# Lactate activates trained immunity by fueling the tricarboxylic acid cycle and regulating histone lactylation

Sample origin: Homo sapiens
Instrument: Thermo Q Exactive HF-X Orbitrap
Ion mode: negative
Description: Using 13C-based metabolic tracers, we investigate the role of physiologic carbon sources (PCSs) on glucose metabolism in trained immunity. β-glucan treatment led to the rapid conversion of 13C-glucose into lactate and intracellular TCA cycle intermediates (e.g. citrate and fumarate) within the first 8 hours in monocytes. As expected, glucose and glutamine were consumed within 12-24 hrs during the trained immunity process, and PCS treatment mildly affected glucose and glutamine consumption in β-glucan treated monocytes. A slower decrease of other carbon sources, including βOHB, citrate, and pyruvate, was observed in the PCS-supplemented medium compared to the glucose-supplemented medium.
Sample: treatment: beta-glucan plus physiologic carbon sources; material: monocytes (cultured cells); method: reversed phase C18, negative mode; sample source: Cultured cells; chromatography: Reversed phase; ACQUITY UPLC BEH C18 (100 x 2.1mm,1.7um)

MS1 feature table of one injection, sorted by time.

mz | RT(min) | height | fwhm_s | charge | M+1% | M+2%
419.283 | 9.65 | 1.0e4 | 3 | - | - | -
133.051 | 9.65 | 9.8e3 | 21 | - | - | -
323.259 | 9.66 | 9.1e4 | 3 | 1 | 17 | -
337.205 | 9.66 | 6.7e4 | 3 | 1 | 15 | -
533.288 | 9.66 | 3.8e4 | 3 | - | - | -
350.270 | 9.66 | 3.6e4 | 3 | - | - | -
748.309 | 9.66 | 2.5e4 | 3 | - | - | -
393.293 | 9.66 | 2.3e4 | 11 | - | - | -
407.283 | 9.66 | 1.9e4 | 13 | - | - | -
374.270 | 9.66 | 1.3e4 | 3 | - | - | -
199.098 | 9.66 | 1.0e4 | 67 | - | - | -
407.187 | 9.66 | 1.0e4 | 3 | - | - | -
538.314 | 9.67 | 2.2e5 | 5 | 1 | 29 | -
592.266 | 9.67 | 9.3e4 | 4 | 1 | 31 | 10
405.207 | 9.67 | 1.2e4 | 3 | - | - | -
351.239 | 9.67 | 1.1e4 | 15 | - | - | -
495.251 | 9.68 | 1.2e5 | 3 | 1 | 26 | -
680.321 | 9.68 | 1.2e5 | 3 | 1 | 31 | -
131.072 | 9.68 | 1.1e5 | 3 | - | - | -
433.259 | 9.68 | 7.5e4 | 3 | 1 | 15 | -
153.085 | 9.68 | 4.6e4 | 3 | - | - | -
570.284 | 9.68 | 4.1e4 | 3 | - | - | -
365.343 | 9.68 | 2.6e4 | 11 | - | - | -
131.322 | 9.68 | 2.3e4 | 3 | - | - | -
602.302 | 9.68 | 2.0e4 | 3 | - | - | -
342.265 | 9.68 | 2.0e4 | 2 | - | - | -
686.334 | 9.68 | 1.8e4 | 3 | 1 | 33 | -
237.109 | 9.68 | 1.6e4 | 10 | - | - | -
151.026 | 9.68 | 1.1e4 | 3 | - | - | -
596.300 | 9.68 | 1.1e4 | 4 | - | - | -
881.613 | 9.68 | 1.0e4 | 25 | - | - | -
341.270 | 9.68 | 9.8e3 | 2 | - | - | -
656.321 | 9.69 | 2.1e5 | 4 | 1 | 34 | 9
463.225 | 9.69 | 4.2e4 | 4 | 1 | 29 | -
557.289 | 9.69 | 4.0e4 | 3 | - | - | -
552.308 | 9.69 | 3.6e4 | 3 | - | - | -
471.252 | 9.69 | 2.6e4 | 3 | - | - | -
653.302 | 9.69 | 2.4e4 | 3 | 1 | 35 | -
94.571 | 9.69 | 1.8e4 | 4 | - | - | -
486.343 | 9.69 | 1.5e4 | 5 | - | - | -
412.253 | 9.69 | 1.2e4 | 2 | - | - | -
378.293 | 9.69 | 1.0e4 | 6 | - | - | -
621.306 | 9.70 | 1.9e5 | 4 | 1 | 28 | 6
557.363 | 9.70 | 3.1e4 | 3 | 1 | 44 | -
125.072 | 9.70 | 1.4e4 | 3 | - | - | -
147.085 | 9.70 | 1.4e4 | 2 | - | - | -
447.252 | 9.71 | 1.9e5 | 3 | 1 | 21 | -
299.201 | 9.71 | 8.2e4 | 4 | 1 | 33 | -
631.478 | 9.71 | 3.4e4 | 3 | 1 | 56 | -
504.309 | 9.71 | 1.3e4 | 3 | - | - | -
159.066 | 9.71 | 1.1e4 | 79 | - | - | -
377.260 | 9.72 | 7.5e4 | 16 | - | - | -
632.321 | 9.72 | 6.1e4 | 3 | 1 | 34 | -
597.304 | 9.72 | 4.4e4 | 3 | 1 | 36 | -
409.307 | 9.72 | 1.9e4 | 3 | - | - | -
724.308 | 9.72 | 1.2e4 | 4 | - | - | -
117.056 | 9.72 | 1.1e4 | 17 | - | - | -
577.255 | 9.73 | 7.8e4 | 3 | 1 | 34 | -
127.319 | 9.73 | 7.3e4 | 5 | - | - | -
415.225 | 9.73 | 4.7e4 | 3 | 1 | 20 | -
546.283 | 9.73 | 3.1e4 | 3 | - | - | -
629.519 | 9.73 | 2.9e4 | 3 | - | - | -
608.320 | 9.73 | 1.9e4 | 4 | - | - | -
919.522 | 9.73 | 1.8e4 | 3 | - | - | -
239.202 | 9.73 | 1.7e4 | 6 | - | - | -
127.570 | 9.73 | 1.7e4 | 5 | - | - | -
592.265 | 9.74 | 1.1e5 | 3 | - | - | -
134.895 | 9.74 | 2.1e4 | 5 | - | - | -
127.320 | 9.74 | 1.8e4 | 5 | - | - | -
533.288 | 9.75 | 6.7e4 | 3 | 1 | 34 | -
580.305 | 9.75 | 3.6e4 | 3 | - | - | -
381.232 | 9.75 | 2.0e4 | 3 | - | - | -
934.532 | 9.75 | 1.6e4 | 3 | - | - | -
293.124 | 9.75 | 9.8e3 | 30 | - | - | -
120.820 | 9.76 | 5.2e4 | 3 | - | - | -
580.326 | 9.76 | 4.4e4 | 3 | - | - | -
1049.564 | 9.76 | 4.2e4 | 2 | - | - | -
570.284 | 9.76 | 3.4e4 | 3 | - | - | -
624.205 | 9.76 | 2.5e4 | 3 | - | - | -
529.280 | 9.76 | 2.5e4 | 3 | 1 | 39 | -
120.822 | 9.76 | 1.6e4 | 3 | - | - | -
196.038 | 9.76 | 1.6e4 | 4 | - | - | -
121.319 | 9.76 | 1.2e4 | 5 | - | - | -
131.072 | 9.77 | 2.1e5 | 3 | - | - | -
552.308 | 9.77 | 1.7e5 | 3 | 1 | 34 | -
131.322 | 9.77 | 6.0e4 | 3 | - | - | -
131.073 | 9.77 | 5.8e4 | 3 | - | - | -
153.336 | 9.77 | 4.5e4 | 3 | - | - | -
525.299 | 9.77 | 4.1e4 | 3 | - | - | -
153.087 | 9.77 | 4.0e4 | 4 | - | - | -
557.289 | 9.77 | 3.6e4 | 3 | 1 | 40 | -
602.289 | 9.77 | 2.6e4 | 3 | - | - | -
303.798 | 9.77 | 2.5e4 | 6 | - | - | -
208.977 | 9.77 | 2.4e4 | 4 | - | - | -
593.372 | 9.77 | 2.3e4 | 22 | - | - | -
131.324 | 9.77 | 1.9e4 | 3 | - | - | -
257.227 | 9.77 | 1.7e4 | 5 | - | - | -
281.227 | 9.77 | 1.3e4 | 2 | - | - | -
141.439 | 9.77 | 1.2e4 | 2 | - | - | -
610.315 | 9.77 | 1.1e4 | 2 | - | - | -
391.907 | 9.77 | 1.1e4 | 7 | - | - | -
441.279 | 9.77 | 1.1e4 | 3 | - | - | -
153.085 | 9.77 | 1.5e5 | 3 | - | - | -
526.313 | 9.77 | 6.7e4 | 3 | 1 | 24 | -
313.217 | 9.77 | 2.6e4 | 7 | - | - | -
388.253 | 9.78 | 2.4e5 | 4 | 1 | 15 | -
75.306 | 9.78 | 6.0e4 | 3 | - | - | -
125.072 | 9.78 | 5.1e4 | 3 | - | - | -
119.035 | 9.78 | 5.0e4 | 115 | - | - | -
647.509 | 9.78 | 1.9e4 | 2 | - | - | -
75.306 | 9.78 | 1.7e4 | 2 | - | - | -
125.073 | 9.78 | 1.5e4 | 2 | - | - | -
368.281 | 9.78 | 1.3e4 | 2 | - | - | -
633.493 | 9.79 | 1.2e5 | 4 | 1 | 43 | -
528.309 | 9.79 | 7.6e4 | 4 | 1 | 32 | -
147.085 | 9.79 | 6.1e4 | 4 | - | - | -
369.205 | 9.79 | 3.1e4 | 3 | - | - | -
538.293 | 9.79 | 2.3e4 | 4 | - | - | -
486.285 | 9.79 | 1.9e4 | 4 | - | - | -
147.087 | 9.79 | 1.9e4 | 2 | - | - | -
224.069 | 9.79 | 1.3e4 | 5 | - | - | -
283.228 | 9.79 | 1.2e4 | 6 | - | - | -
147.336 | 9.79 | 1.2e4 | 3 | - | - | -
597.304 | 9.81 | 2.6e5 | 3 | 1 | 32 | 6
399.254 | 9.81 | 1.4e5 | 3 | 1 | 29 | -
119.071 | 9.81 | 3.8e4 | 3 | - | - | -
526.293 | 9.82 | 1.1e5 | 2 | - | - | -
614.349 | 9.82 | 9.6e4 | 2 | 1 | 46 | -
504.309 | 9.82 | 6.6e4 | 3 | 1 | 26 | -
514.293 | 9.82 | 6.3e4 | 2 | 1 | 30 | -
141.085 | 9.82 | 5.8e4 | 3 | - | - | -
623.509 | 9.82 | 3.4e4 | 3 | 1 | 48 | -
409.236 | 9.82 | 2.5e4 | 3 | - | - | -
94.571 | 9.82 | 2.2e4 | 2 | - | - | -
377.142 | 9.82 | 2.0e4 | 6 | - | - | -
323.223 | 9.82 | 1.9e4 | 4 | - | - | -
377.314 | 9.82 | 1.7e4 | 10 | - | - | -
141.087 | 9.82 | 1.7e4 | 2 | - | - | -
377.236 | 9.82 | 1.4e4 | 3 | - | - | -
295.182 | 9.82 | 1.3e4 | 7 | - | - | -
220.147 | 9.82 | 1.2e4 | 8 | - | - | -
406.145 | 9.82 | 1.1e4 | 4 | - | - | -
632.319 | 9.83 | 1.1e5 | 3 | 1 | 33 | -
345.205 | 9.83 | 1.0e5 | 4 | 1 | 25 | -
522.283 | 9.83 | 4.9e4 | 4 | 1 | 28 | -
375.255 | 9.83 | 4.1e4 | 4 | 1 | 32 | -
347.259 | 9.83 | 4.1e4 | 4 | - | - | -
289.217 | 9.83 | 3.0e4 | 4 | - | - | -
544.265 | 9.83 | 2.6e4 | 4 | - | - | -
285.243 | 9.83 | 2.6e4 | 4 | - | - | -
583.378 | 9.83 | 2.2e4 | 2 | 1 | 46 | -
326.270 | 9.83 | 2.1e4 | 3 | - | - | -
105.019 | 9.83 | 1.8e4 | 46 | - | - | -
434.268 | 9.83 | 1.5e4 | 4 | - | - | -
687.471 | 9.83 | 9.8e3 | 2 | - | - | -
299.259 | 9.84 | 5.3e4 | 4 | 1 | 16 | -
127.324 | 9.84 | 2.2e4 | 2 | - | - | -
129.019 | 9.84 | 1.9e4 | 95 | - | - | -
554.303 | 9.84 | 1.4e4 | 4 | - | - | -
643.316 | 9.84 | 1.3e4 | 2 | - | - | -
343.249 | 9.84 | 1.2e4 | 2 | - | - | -
606.341 | 9.84 | 1.1e4 | 3 | - | - | -
379.279 | 9.85 | 2.1e5 | 4 | - | - | -
351.254 | 9.85 | 1.4e5 | 4 | 1 | 21 | -
577.276 | 9.85 | 3.2e4 | 3 | - | - | -
700.308 | 9.85 | 2.6e4 | 3 | - | - | -
265.217 | 9.86 | 6.2e4 | 3 | 1 | 21 | -
647.321 | 9.86 | 3.1e4 | 4 | 1 | 37 | -
523.237 | 9.86 | 1.1e4 | 5 | - | - | -
405.268 | 9.87 | 2.4e5 | 8 | 1 | 19 | 3
323.259 | 9.87 | 1.6e5 | 3 | 1 | 20 | -
421.299 | 9.87 | 5.6e4 | 5 | 1 | 23 | -
248.960 | 9.87 | 3.3e4 | 6 | - | - | -
116.921 | 9.87 | 2.7e4 | 10 | - | - | -
421.279 | 9.87 | 2.3e4 | 8 | - | - | -
377.229 | 9.87 | 2.3e4 | 9 | - | - | -
378.290 | 9.87 | 2.2e4 | 6 | - | - | -
345.283 | 9.87 | 2.2e4 | 4 | - | - | -
502.293 | 9.87 | 1.9e4 | 3 | - | - | -
157.012 | 9.87 | 1.9e4 | 6 | - | - | -
663.506 | 9.87 | 1.8e4 | 6 | 1 | 53 | -
316.948 | 9.87 | 1.6e4 | 4 | - | - | -
375.275 | 9.87 | 1.3e4 | 8 | - | - | -
427.219 | 9.87 | 1.3e4 | 8 | - | - | -
694.541 | 9.87 | 1.2e4 | 6 | - | - | -
332.271 | 9.87 | 1.2e4 | 8 | - | - | -
288.953 | 9.87 | 1.2e4 | 6 | - | - | -
460.195 | 9.87 | 1.2e4 | 4 | - | - | -
104.954 | 9.87 | 1.1e4 | 6 | - | - | -
190.929 | 9.87 | 1.0e4 | 9 | - | - | -
305.082 | 9.87 | 9.7e3 | 6 | - | - | -
511.282 | 9.88 | 1.4e5 | 8 | 1 | 30 | -
535.303 | 9.88 | 8.0e4 | 3 | - | - | -
590.346 | 9.88 | 4.6e4 | 3 | 1 | 30 | -
572.300 | 9.88 | 3.8e4 | 3 | - | - | -
464.278 | 9.88 | 3.3e4 | 3 | - | - | -
423.251 | 9.88 | 3.2e4 | 3 | - | - | -
645.533 | 9.88 | 2.5e4 | 4 | 1 | 37 | -
376.775 | 9.88 | 2.0e4 | 5 | - | - | -
407.283 | 9.88 | 1.9e4 | 8 | - | - | -
520.265 | 9.88 | 1.9e4 | 3 | - | - | -
377.775 | 9.88 | 1.7e4 | 6 | - | - | -
391.303 | 9.88 | 1.4e4 | 6 | - | - | -
394.289 | 9.88 | 1.2e4 | 7 | - | - | -
681.299 | 9.88 | 1.1e4 | 3 | - | - | -
94.571 | 9.88 | 1.1e4 | 7 | - | - | -
477.197 | 9.88 | 1.0e4 | 6 | - | - | -
377.259 | 9.89 | 1.3e5 | 12 | 1 | 24 | -
608.318 | 9.89 | 1.2e5 | 3 | 1 | 26 | -
377.261 | 9.89 | 7.6e4 | 9 | 1 | 41 | -
678.606 | 9.89 | 5.8e4 | 9 | 1 | 42 | -
350.245 | 9.89 | 4.5e4 | 11 | - | - | -
359.262 | 9.89 | 4.1e4 | 9 | 1 | 22 | -
552.329 | 9.89 | 3.5e4 | 4 | 1 | 30 | -
377.291 | 9.89 | 3.4e4 | 10 | - | - | -
391.225 | 9.89 | 3.2e4 | 2 | - | - | -
706.558 | 9.89 | 3.2e4 | 8 | 1 | 23 | -
483.281 | 9.89 | 2.9e4 | 7 | 1 | 33 | -
480.309 | 9.89 | 2.8e4 | 3 | - | - | -
676.308 | 9.89 | 2.8e4 | 4 | - | - | -
363.257 | 9.89 | 2.8e4 | 10 | - | - | -
594.282 | 9.89 | 2.5e4 | 3 | - | - | -
406.307 | 9.89 | 2.4e4 | 7 | - | - | -
97.824 | 9.89 | 2.3e4 | 9 | - | - | -
655.422 | 9.89 | 2.2e4 | 2 | - | - | -
453.271 | 9.89 | 2.1e4 | 6 | - | - | -
377.299 | 9.89 | 1.7e4 | 7 | - | - | -
625.452 | 9.89 | 1.6e4 | 7 | 1 | 39 | -
530.300 | 9.89 | 1.6e4 | 2 | - | - | -
450.315 | 9.89 | 1.5e4 | 10 | - | - | -
559.304 | 9.89 | 1.3e4 | 3 | - | - | -
237.109 | 9.89 | 1.3e4 | 9 | - | - | -
173.118 | 9.89 | 1.1e4 | 46 | - | - | -
529.279 | 9.89 | 1.1e4 | 5 | - | - | -
222.158 | 9.89 | 1.1e4 | 9 | - | - | -
377.769 | 9.89 | 1.0e4 | 6 | - | - | -
73.295 | 9.89 | 9.8e3 | 9 | - | - | -
416.280 | 9.90 | 1.0e5 | 3 | 1 | 20 | -
382.145 | 9.90 | 2.0e4 | 3 | - | - | -
103.004 | 9.90 | 2.0e4 | 9 | - | - | -
750.324 | 9.90 | 1.6e4 | 3 | - | - | -
900.761 | 9.90 | 1.3e4 | 2 | - | - | -
471.262 | 9.90 | 1.1e4 | 5 | - | - | -
233.047 | 9.90 | 1.0e4 | 8 | - | - | -
376.253 | 9.90 | 1.0e4 | 4 | - | - | -
435.278 | 9.90 | 1.0e4 | 7 | - | - | -
166.983 | 9.90 | 9.9e3 | 9 | - | - | -
321.205 | 9.91 | 2.2e5 | 3 | 1 | 16 | -
564.345 | 9.91 | 6.2e4 | 2 | 1 | 43 | -
682.336 | 9.91 | 4.4e4 | 3 | 1 | 40 | -
599.507 | 9.91 | 4.4e4 | 3 | 1 | 31 | -
299.223 | 9.91 | 2.9e4 | 4 | - | - | -
693.545 | 9.91 | 2.7e4 | 4 | - | - | -
353.142 | 9.91 | 2.3e4 | 3 | - | - | -
377.319 | 9.91 | 2.0e4 | 4 | - | - | -
584.321 | 9.91 | 1.6e4 | 4 | - | - | -
899.759 | 9.91 | 1.4e4 | 3 | - | - | -
410.248 | 9.91 | 1.3e4 | 4 | - | - | -
435.251 | 9.91 | 1.2e4 | 3 | - | - | -
467.277 | 9.91 | 1.2e4 | 2 | - | - | -
746.466 | 9.91 | 1.1e4 | 7 | 1 | 55 | -
414.268 | 9.91 | 1.1e4 | 2 | - | - | -
351.290 | 9.91 | 1.0e4 | 2 | - | - | -
368.281 | 9.92 | 1.6e5 | 3 | 1 | 23 | -
481.332 | 9.92 | 6.1e4 | 4 | 1 | 43 | -
487.282 | 9.92 | 5.1e4 | 6 | 1 | 29 | -
585.304 | 9.92 | 4.2e4 | 3 | - | - | -
389.192 | 9.92 | 4.2e4 | 3 | - | - | -
180.973 | 9.92 | 3.6e4 | 6 | - | - | -
352.285 | 9.92 | 2.0e4 | 2 | - | - | -
358.252 | 9.92 | 2.0e4 | 2 | - | - | -
361.164 | 9.92 | 1.9e4 | 7 | - | - | -
623.321 | 9.92 | 1.3e4 | 2 | - | - | -
457.179 | 9.92 | 1.3e4 | 2 | - | - | -
760.530 | 9.92 | 1.1e4 | 4 | - | - | -
377.284 | 9.93 | 1.1e5 | 10 | - | - | -
239.059 | 9.93 | 5.5e4 | 2 | - | - | -
681.510 | 9.93 | 3.8e4 | 7 | - | - | -
102.957 | 9.93 | 3.2e4 | 6 | - | - | -
113.989 | 9.93 | 1.9e4 | 7 | - | - | -
113.926 | 9.93 | 1.4e4 | 7 | - | - | -
313.238 | 9.93 | 1.4e4 | 2 | - | - | -
325.275 | 9.94 | 3.6e4 | 2 | - | - | -
135.031 | 9.94 | 2.1e4 | 7 | - | - | -
328.245 | 9.95 | 2.2e5 | 5 | - | - | -
463.207 | 9.95 | 1.7e5 | 2 | - | - | -
325.184 | 9.95 | 1.7e5 | 4 | - | - | -
323.260 | 9.95 | 1.3e5 | 2 | - | - | -
73.281 | 9.95 | 1.2e5 | 4 | - | - | -
445.220 | 9.95 | 1.1e5 | 3 | - | - | -
674.528 | 9.95 | 9.5e4 | 5 | - | - | -
974.777 | 9.95 | 9.3e4 | 4 | - | - | -
502.293 | 9.95 | 7.9e4 | 3 | - | - | -
745.443 | 9.95 | 7.2e4 | 2 | - | - | -
973.774 | 9.95 | 5.7e4 | 4 | - | - | -
99.926 | 9.95 | 5.1e4 | 5 | - | - | -
394.263 | 9.95 | 4.6e4 | 3 | - | - | -
265.148 | 9.95 | 3.8e4 | 4 | - | - | -
98.939 | 9.95 | 3.5e4 | 3 | - | - | -
181.072 | 9.95 | 3.0e4 | 8 | - | - | -
124.007 | 9.95 | 2.9e4 | 6 | - | - | -
118.041 | 9.95 | 2.3e4 | 12 | - | - | -
328.224 | 9.96 | 2.8e5 | 4 | - | - | -
677.457 | 9.96 | 2.7e5 | 4 | 1 | 62 | 13
535.303 | 9.96 | 2.2e5 | 2 | 1 | 33 | -
325.604 | 9.96 | 1.7e5 | 4 | - | - | -
130.944 | 9.96 | 1.6e5 | 9 | - | - | -
82.061 | 9.96 | 1.5e5 | 4 | - | - | -
328.873 | 9.96 | 1.5e5 | 4 | - | - | -
737.485 | 9.96 | 1.3e5 | 4 | 1 | 51 | -
101.934 | 9.96 | 9.8e4 | 4 | - | - | -
191.181 | 9.96 | 9.6e4 | 3 | - | - | -
311.168 | 9.96 | 9.3e4 | 4 | - | - | -
497.287 | 9.96 | 8.2e4 | 3 | - | - | -
373.239 | 9.96 | 7.0e4 | 4 | - | - | -
427.158 | 9.96 | 6.4e4 | 4 | - | - | -
751.502 | 9.96 | 6.3e4 | 4 | 1 | 73 | -
122.907 | 9.96 | 5.7e4 | 2 | - | - | -
82.311 | 9.96 | 5.5e4 | 4 | - | - | -
229.196 | 9.96 | 5.3e4 | 3 | - | - | -
144.924 | 9.96 | 4.9e4 | 11 | - | - | -
449.266 | 9.96 | 4.6e4 | 2 | - | - | -
187.942 | 9.96 | 4.4e4 | 2 | - | - | -
520.264 | 9.96 | 4.3e4 | 3 | - | - | -
447.218 | 9.96 | 4.1e4 | 3 | - | - | -
390.906 | 9.96 | 3.9e4 | 5 | - | - | -
113.055 | 9.96 | 3.7e4 | 6 | - | - | -
987.788 | 9.96 | 2.6e4 | 4 | - | - | -
164.879 | 9.96 | 2.6e4 | 4 | - | - | -
327.633 | 9.97 | 1.7e5 | 3 | - | - | -
315.234 | 9.97 | 1.1e5 | 4 | - | - | -
326.807 | 9.97 | 5.7e4 | 3 | - | - | -
687.504 | 9.97 | 4.8e4 | 3 | - | - | -
325.610 | 9.97 | 4.2e4 | 4 | - | - | -
687.541 | 9.97 | 2.9e4 | 4 | - | - | -
227.129 | 9.97 | 2.3e4 | 2 | - | - | -
71.014 | 9.97 | 2.1e4 | 4 | - | - | -
617.874 | 9.97 | 1.9e4 | 4 | - | - | -
74.025 | 9.97 | 1.6e4 | 5 | - | - | -
151.061 | 9.97 | 1.6e4 | 9 | - | - | -
99.046 | 9.97 | 1.5e4 | 4 | - | - | -
673.525 | 9.98 | 2.0e5 | 4 | - | - | -
822.568 | 9.98 | 1.6e5 | 2 | 1 | 53 | -
590.347 | 9.98 | 1.4e5 | 3 | 1 | 29 | -
297.244 | 9.98 | 1.1e5 | 4 | 1 | 26 | -
249.186 | 9.98 | 3.4e4 | 4 | - | - | -
168.989 | 9.98 | 2.3e4 | 15 | - | - | -
831.661 | 9.98 | 1.8e4 | 7 | - | - | -
129.019 | 9.99 | 3.0e4 | 2 | - | - | -
631.475 | 10.00 | 2.2e5 | 2 | 1 | 55 | -
489.277 | 10.00 | 2.1e5 | 3 | 1 | 29 | -
480.309 | 10.00 | 1.9e5 | 3 | 1 | 26 | -
135.085 | 10.00 | 9.4e4 | 3 | - | - | -
1035.663 | 10.00 | 5.6e4 | 2 | - | - | -
599.320 | 10.01 | 2.4e5 | 4 | - | - | -
447.275 | 10.01 | 1.6e5 | 6 | 1 | 27 | -
304.224 | 10.01 | 9.7e4 | 3 | - | - | -
303.797 | 10.02 | 4.2e4 | 12 | - | - | -
303.612 | 10.02 | 4.0e4 | 2 | - | - | -
629.456 | 10.03 | 1.7e5 | 2 | 1 | 45 | -
608.317 | 10.03 | 1.4e5 | 4 | - | - | -
798.568 | 10.03 | 1.3e5 | 3 | - | - | -
303.592 | 10.03 | 1.0e5 | 3 | - | - | -
76.061 | 10.03 | 9.5e4 | 4 | - | - | -
259.243 | 10.03 | 7.0e4 | 3 | - | - | -
76.311 | 10.03 | 3.7e4 | 3 | - | - | -
649.524 | 10.04 | 2.5e5 | 3 | 1 | 53 | 13
339.209 | 10.04 | 2.3e5 | 2 | - | - | -
301.780 | 10.04 | 1.4e5 | 3 | - | - | -
304.695 | 10.04 | 1.3e5 | 3 | - | - | -
302.875 | 10.04 | 1.2e5 | 3 | 3 | 62 | -
439.207 | 10.04 | 1.1e5 | 2 | - | - | -
341.207 | 10.04 | 8.3e4 | 2 | - | - | -
241.217 | 10.04 | 7.4e4 | 3 | - | - | -
727.502 | 10.04 | 7.2e4 | 2 | - | - | -
949.775 | 10.04 | 7.1e4 | 2 | 1 | 91 | -
713.487 | 10.04 | 6.7e4 | 3 | 1 | 67 | -
70.614 | 10.04 | 6.3e4 | 2 | - | - | -
437.246 | 10.04 | 4.7e4 | 2 | - | - | -
663.505 | 10.04 | 2.7e4 | 5 | - | - | -
583.475 | 10.05 | 9.0e4 | 3 | 1 | 46 | -
72.717 | 10.05 | 8.9e4 | 3 | - | - | -
423.275 | 10.05 | 7.6e4 | 3 | - | - | -
678.606 | 10.05 | 6.5e4 | 5 | 1 | 47 | -
99.926 | 10.05 | 4.2e4 | 4 | - | - | -
84.308 | 10.05 | 4.2e4 | 3 | - | - | -
524.298 | 10.05 | 3.5e4 | 2 | - | - | -
568.326 | 10.05 | 2.7e4 | 5 | - | - | -
311.168 | 10.06 | 2.6e5 | 3 | 1 | 19 | -
96.960 | 10.06 | 2.2e5 | 3 | - | - | -
409.244 | 10.06 | 2.0e5 | 3 | 1 | 25 | -
323.259 | 10.06 | 1.5e5 | 3 | - | - | -
122.907 | 10.06 | 1.4e5 | 4 | - | - | -
278.916 | 10.06 | 1.3e5 | 3 | 3 | 80 | -
445.221 | 10.06 | 1.3e5 | 3 | - | - | -
236.105 | 10.06 | 1.2e5 | 5 | - | - | -
101.934 | 10.06 | 1.1e5 | 5 | - | - | -
221.155 | 10.06 | 9.8e4 | 8 | - | - | -
395.256 | 10.06 | 8.8e4 | 2 | - | - | -
483.281 | 10.06 | 8.5e4 | 5 | - | - | -
